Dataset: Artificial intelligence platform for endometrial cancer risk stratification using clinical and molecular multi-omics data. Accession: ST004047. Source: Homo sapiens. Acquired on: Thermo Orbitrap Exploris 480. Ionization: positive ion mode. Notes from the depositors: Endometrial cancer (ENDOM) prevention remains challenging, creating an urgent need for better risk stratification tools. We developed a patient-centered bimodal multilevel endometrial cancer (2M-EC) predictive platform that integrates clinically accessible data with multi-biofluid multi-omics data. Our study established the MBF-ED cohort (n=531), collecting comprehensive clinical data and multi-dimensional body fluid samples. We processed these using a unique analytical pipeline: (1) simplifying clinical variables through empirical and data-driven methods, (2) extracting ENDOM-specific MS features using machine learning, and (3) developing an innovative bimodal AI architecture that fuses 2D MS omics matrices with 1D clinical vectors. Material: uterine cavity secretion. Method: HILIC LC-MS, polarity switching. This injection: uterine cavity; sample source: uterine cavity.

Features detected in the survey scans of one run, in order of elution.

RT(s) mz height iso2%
246 100.022 6.5e5 -
246 843.999 6.5e5 -
247 332.243 5.3e6 -
247 581.703 4.4e6 -
247 596.378 4.1e6 -
247 190.013 9.1e5 -
247 588.679 6.2e5 -
247 272.186 6.1e5 -
247 896.015 1.8e6 -
247 233.186 1.2e6 -
247 576.027 9.3e5 -
247 603.689 5.8e5 -
247 888.024 4.9e5 -
248 430.223 8.5e5 -
248 85.029 7.8e5 -
248 718.485 5.8e5 -
249 885.550 5.9e6 -
249 219.170 5.9e6 -
249 146.027 2.4e6 -
249 191.049 1.9e6 -
249 907.563 4.4e6 -
249 611.054 4.0e6 -
249 918.028 1.4e6 -
249 618.030 6.8e5 -
249 762.511 6.4e5 -
249 603.355 6.0e5 -
249 590.703 5.7e5 -
249 605.712 5.0e5 -
251 301.118 6.1e5 -
251 149.019 5.0e5 -
251 625.729 3.8e6 -
251 929.576 2.9e6 -
251 87.092 1.6e6 -
251 940.041 8.9e5 -
251 632.705 6.7e5 -
251 605.378 5.3e5 -
251 620.053 4.7e5 -
252 951.589 2.2e6 -
253 258.170 1.1e6 -
253 640.404 3.0e6 -
253 414.300 6.4e5 -
253 541.422 6.2e5 -
253 662.056 5.3e5 -
254 144.066 3.2e6 -
254 655.080 2.4e6 -
254 340.142 1.6e6 -
254 973.603 1.5e6 -
254 362.124 1.3e6 -
254 128.082 1.1e6 -
254 962.054 6.4e5 -
254 984.067 5.6e5 -
255 665.245 4.0e6 10
255 687.227 2.4e6 11
255 703.201 9.4e5 -
255 378.098 7.9e5 -
255 158.154 7.4e5 -
255 647.235 5.1e5 -
256 619.164 2.1e6 9
256 669.755 1.7e6 -
256 654.133 6.8e5 40
257 263.139 2.0e6 -
257 684.430 1.2e6 -
257 645.167 1.1e6 -
257 995.616 1.0e6 -
257 86.097 7.6e5 -
257 1017.629 6.9e5 -
257 367.280 6.6e5 -
257 174.066 5.8e5 -
257 285.121 4.9e5 -
257 296.116 9.1e5 -
258 570.282 2.1e6 -
258 699.106 1.0e6 -
258 334.072 5.8e5 -
258 592.264 5.6e5 -
259 280.155 4.8e6 -
259 526.314 3.3e6 -
259 546.282 2.8e6 -
259 318.098 2.1e6 -
259 548.297 1.2e6 -
259 141.113 1.2e6 -
259 568.264 8.5e5 -
259 666.430 5.2e5 -
259 112.051 4.8e6 -
259 524.298 2.6e6 -
259 185.165 2.0e6 -
259 343.184 1.4e6 -
259 339.289 9.5e5 -
259 321.202 7.7e5 -
259 264.108 7.4e5 -
259 328.296 5.7e5 -
259 178.144 5.5e5 -
260 266.075 3.0e6 -
260 282.049 3.0e6 7
260 384.169 2.5e6 -
260 605.237 2.0e6 -
260 478.197 1.8e6 -
260 406.151 1.6e6 -
260 581.239 1.4e6 -
260 500.179 1.2e6 -
260 582.246 1.1e6 -
260 144.138 9.6e5 -
260 130.097 9.1e5 -
260 713.781 6.0e5 -
260 621.211 5.3e5 -
261 583.757 5.8e5 -
261 306.102 5.5e5 -
261 422.125 9.7e5 -
261 274.072 5.8e5 -
262 428.195 3.3e6 -
262 319.165 1.2e6 -
263 332.243 2.2e6 -
263 466.151 1.3e6 12
263 728.456 5.6e5 -
263 603.293 3.2e6 -
263 472.221 3.2e6 -
263 85.028 1.5e6 -
263 361.274 1.5e6 -
263 450.177 1.4e6 -
263 643.285 1.4e6 -
263 659.259 5.6e5 -
264 583.324 2.9e6 8
264 341.305 2.8e6 -
264 623.317 1.6e6 -
264 510.177 1.3e6 -
264 494.203 1.3e6 -
264 621.303 1.2e6 -
264 645.299 8.6e5 -
264 565.314 4.8e5 -
265 581.308 8.9e5 -
265 253.119 7.1e5 -
265 516.247 3.0e6 6
265 85.028 2.0e6 -
265 554.203 1.2e6 14
265 187.097 1.0e6 -
265 538.229 8.7e5 -
266 560.273 2.3e6 -
267 598.229 7.7e5 -
267 268.152 6.8e5 -
267 337.274 6.2e5 -
267 582.256 5.2e5 -
267 604.299 2.2e6 8
267 71.060 2.1e6 -
267 649.250 9.8e5 -
267 579.293 7.2e5 -
267 642.255 6.8e5 -
268 226.082 1.1e6 -
268 313.274 5.5e5 -
268 555.293 5.5e5 -
269 648.326 1.4e6 9
269 315.134 1.1e6 -
270 692.352 9.7e5 14
271 84.081 5.2e6 -
271 736.378 5.6e5 -
271 194.104 5.4e5 -
272 258.132 5.4e5 -
273 302.196 1.2e6 -
273 110.071 1.3e6 -
273 474.292 8.3e5 -
273 229.064 5.4e5 -
274 118.086 4.3e6 -
274 496.274 8.4e5 -
274 788.466 5.0e5 -
275 281.107 3.3e6 -
275 226.024 2.1e6 -
275 647.271 2.0e6 -
275 758.569 1.9e6 -
275 782.569 1.6e6 -
275 397.111 9.4e5 -
275 237.117 9.0e5 -
275 784.584 8.6e5 -
275 806.568 8.3e5 -
275 364.187 7.0e5 -
275 786.599 6.5e5 -
275 808.583 6.1e5 -
275 780.551 5.8e5 -
275 810.599 5.7e5 -
275 241.998 4.8e5 -
275 260.054 5.8e6 8
275 107.049 2.4e6 -
275 626.326 1.5e6 -
275 204.087 8.8e5 -
275 186.076 7.9e5 -
275 121.078 7.3e5 -
275 138.055 7.3e5 -
275 496.340 6.8e5 -
275 664.282 5.9e5 -
275 584.172 4.9e5 -
276 244.155 3.2e6 -
276 131.049 2.9e6 -
276 252.171 1.5e6 -
276 509.335 9.4e5 -
276 79.054 8.1e5 -
276 220.108 7.7e5 -
276 162.113 7.2e5 -
276 130.097 6.8e5 -
276 93.070 6.4e5 -
276 789.471 5.8e5 -
276 190.086 5.8e5 -
276 648.308 5.3e5 -
276 436.122 5.1e5 -
276 811.453 5.1e5 -
277 118.065 5.5e6 7
277 249.061 3.5e6 -
277 89.035 2.2e6 -
277 475.133 6.6e5 -
277 319.063 4.9e5 -
277 159.092 3.9e6 4
277 170.060 2.1e6 -
277 91.054 1.6e6 -
277 631.240 1.4e6 -
277 458.347 1.4e6 -
277 286.090 7.3e5 -
277 282.049 6.3e5 -
277 653.222 5.9e5 -
277 218.093 5.3e5 -
277 167.083 5.1e5 -
278 94.065 4.1e6 -
278 231.091 2.0e6 12
278 144.081 2.0e6 -
278 144.113 1.5e6 -
278 196.108 1.3e6 -
278 302.064 1.3e6 -
278 132.081 1.1e6 -
278 265.035 1.1e6 -
278 266.075 6.1e5 -
278 253.109 4.9e5 -
279 120.078 2.5e6 -
279 299.139 1.3e6 -
279 254.118 1.2e6 -
279 100.095 5.5e5 -
279 136.076 2.4e6 -
279 314.139 1.2e6 -
279 189.123 5.2e5 -
280 85.028 2.1e6 -
280 120.044 9.8e5 -
280 297.155 8.2e5 -
280 72.081 6.7e5 -
280 314.181 4.9e5 -
281 319.136 4.0e6 -
281 335.110 3.1e6 7
281 174.055 1.7e6 -
281 269.030 1.0e6 -
281 163.087 7.0e5 -
281 150.055 6.7e5 -
281 253.056 2.5e6 -
281 368.229 1.2e6 -
281 203.139 8.6e5 -
281 236.030 6.6e5 -
282 328.063 9.8e5 -
282 547.219 9.2e5 -
282 132.095 7.7e5 -
282 86.093 6.8e5 -
282 112.062 6.2e5 -
283 379.136 3.8e6 10
283 363.162 3.5e6 -
283 284.099 2.8e6 -
283 456.332 1.4e6 -
283 197.176 1.3e6 -
283 173.081 1.0e6 -
283 174.039 6.1e5 -
283 671.211 3.9e6 15
283 192.040 1.1e6 -
283 70.362 1.0e6 -
283 577.371 7.7e5 -
283 583.255 7.4e5 -
283 358.207 6.5e5 -
284 175.119 1.0e6 -
284 246.095 5.8e5 -
284 677.219 5.3e5 -
284 341.181 4.9e5 -
285 423.163 3.0e6 8
285 407.189 2.6e6 -
285 291.084 1.8e6 -
285 200.176 9.8e5 -
285 227.187 9.7e5 -
285 188.176 5.7e5 -
285 114.055 5.3e5 -
285 176.066 5.2e6 -
285 192.123 1.9e6 -
285 329.142 4.9e5 -
286 275.111 4.3e6 -
286 158.118 2.7e6 -
286 467.189 2.1e6 -
286 511.215 1.6e6 -
286 451.215 1.6e6 -
286 402.233 9.6e5 -
286 615.245 8.1e5 -
287 495.241 1.1e6 -
287 555.241 9.9e5 -
287 202.108 5.8e5 -
287 253.129 5.4e5 -
287 373.306 4.9e5 -
287 647.271 3.5e6 10
287 446.260 1.2e6 -
287 539.267 6.9e5 -
287 599.269 5.8e5 -
288 220.118 2.2e6 -
288 490.286 1.5e6 9
288 293.047 6.7e5 -
289 255.091 3.5e6 5
289 534.312 1.2e6 -
289 566.312 6.8e5 -
289 112.087 2.5e6 -
289 418.143 1.6e6 -
289 242.100 1.0e6 -
289 578.338 1.0e6 -
289 622.365 7.1e5 -
290 231.084 4.0e6 -
290 70.065 2.4e6 -
290 299.244 2.0e6 -
290 82.065 1.1e6 -
290 296.245 9.0e5 -
290 247.058 8.0e5 -
291 84.081 4.9e6 -
291 130.086 3.8e6 -
291 666.391 6.1e5 -
291 171.149 5.8e5 -
291 202.119 5.3e5 -
291 244.177 8.5e5 -
292 273.193 8.1e5 -
292 243.985 8.1e5 -
292 182.058 5.4e5 -
292 430.317 5.4e5 -
292 350.996 5.0e5 -
293 228.011 1.0e6 -
293 283.163 8.4e5 -
293 261.181 8.3e5 -
293 203.082 8.0e5 -
293 216.171 5.8e5 -
293 74.097 5.8e5 -
293 273.122 7.0e5 -
293 411.049 6.8e5 -
294 644.494 5.9e6 9
294 600.468 5.8e6 -
294 688.520 5.5e6 -
294 556.442 4.9e6 -
294 732.546 4.6e6 -
294 512.415 3.9e6 -
294 776.572 3.7e6 -
294 820.599 2.6e6 -
294 468.389 2.4e6 -
294 864.625 2.1e6 -
294 628.499 1.7e6 -
294 621.397 1.7e6 -
294 577.371 1.6e6 -
294 584.473 1.6e6 -
294 665.423 1.6e6 -
294 672.526 1.6e6 -
294 716.553 1.6e6 -
294 709.449 1.4e6 -
294 760.579 1.4e6 -
294 540.446 1.3e6 -
294 533.345 1.3e6 -
294 753.475 1.2e6 -
294 908.652 1.2e6 -
294 804.604 8.0e5 -
294 473.345 7.7e5 -
294 221.092 7.5e5 -
294 424.363 7.4e5 -
294 407.336 7.3e5 -
294 496.420 7.2e5 -
294 517.371 7.1e5 -
294 429.318 7.0e5 -
294 451.363 6.5e5 -
294 848.630 6.4e5 -
294 952.677 6.1e5 -
294 841.527 5.9e5 -
294 495.389 5.5e5 -
294 539.415 4.7e5 -
295 120.081 4.6e6 -
295 247.202 1.1e6 -
295 104.100 6.8e5 -
297 104.112 1.3e6 -
297 158.040 7.1e5 -
297 237.087 5.9e5 -
297 276.181 6.0e5 -
299 644.494 5.3e6 -
299 688.520 5.3e6 10
299 600.468 4.7e6 7
299 732.546 4.2e6 10
299 556.442 4.2e6 4
299 776.573 3.8e6 11
299 820.599 3.1e6 12
299 512.415 2.8e6 9
299 577.371 2.3e6 8
299 621.397 2.1e6 12
299 665.424 2.0e6 -
299 709.449 1.9e6 -
299 864.625 1.8e6 -
299 753.476 1.6e6 14
299 533.345 1.5e6 -
299 908.652 1.4e6 -
299 584.473 1.4e6 -
299 468.389 1.4e6 -
299 628.499 1.4e6 -
299 716.552 1.2e6 -
299 672.525 1.2e6 -
299 540.447 1.2e6 -
299 760.579 1.2e6 -
299 804.604 1.1e6 -
